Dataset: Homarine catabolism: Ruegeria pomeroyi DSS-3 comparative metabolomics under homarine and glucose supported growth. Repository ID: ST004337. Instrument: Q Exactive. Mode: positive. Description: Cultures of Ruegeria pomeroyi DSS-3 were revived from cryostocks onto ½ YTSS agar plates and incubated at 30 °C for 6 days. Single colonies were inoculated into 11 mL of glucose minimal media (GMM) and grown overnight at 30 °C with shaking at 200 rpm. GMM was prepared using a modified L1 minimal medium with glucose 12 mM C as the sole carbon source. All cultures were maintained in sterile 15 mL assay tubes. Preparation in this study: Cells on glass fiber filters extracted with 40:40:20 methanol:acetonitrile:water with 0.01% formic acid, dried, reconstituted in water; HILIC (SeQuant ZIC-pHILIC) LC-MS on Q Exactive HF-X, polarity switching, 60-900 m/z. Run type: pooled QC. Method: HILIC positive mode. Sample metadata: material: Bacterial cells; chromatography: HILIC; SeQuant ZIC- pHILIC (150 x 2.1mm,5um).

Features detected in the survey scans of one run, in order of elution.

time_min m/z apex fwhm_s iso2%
5.59 126.066 3.6e4 1 -
5.59 168.069 3.3e4 2 -
5.59 129.066 3.2e4 1 -
5.59 102.034 3.0e4 1 -
5.59 119.083 2.9e4 2 -
5.59 84.056 2.5e4 1 -
5.59 125.082 2.3e4 4 -
5.59 122.071 2.1e4 2 -
5.59 170.129 2.1e4 2 -
5.59 93.045 2.5e4 116 -
5.63 128.131 1.0e5 8 -
5.64 100.112 8.1e4 115 -
5.65 148.097 3.0e4 12 -
5.66 60.058 3.5e4 3 -
5.67 130.050 2.1e4 5 -
5.67 133.063 2.0e4 9 -
5.68 96.045 2.9e4 5 -
5.69 119.068 3.0e4 2 -
5.70 141.162 2.0e4 3 -
5.70 391.960 2.4e4 23 -
5.71 74.061 4.5e4 5 -
5.72 469.938 1.9e4 9 -
5.73 140.143 6.6e4 29 -
5.74 139.097 2.0e4 5 -
5.75 140.011 1.9e4 6 -
5.76 89.071 2.0e4 7 -
5.77 119.069 2.9e4 5 -
5.78 161.107 1.3e5 409 -
5.78 95.024 1.2e5 22 -
5.78 145.985 2.5e4 8 -
5.78 332.185 2.0e4 5 -
5.79 400.887 2.0e4 20 -
5.79 339.264 4.8e4 87 -
5.79 146.117 2.4e4 3 -
5.80 170.059 2.9e4 17 -
5.80 336.326 2.7e4 19 -
5.80 95.061 8.6e4 78 -
5.80 152.057 2.7e4 7 -
5.81 88.076 1.1e5 67 -
5.81 166.072 2.9e4 15 -
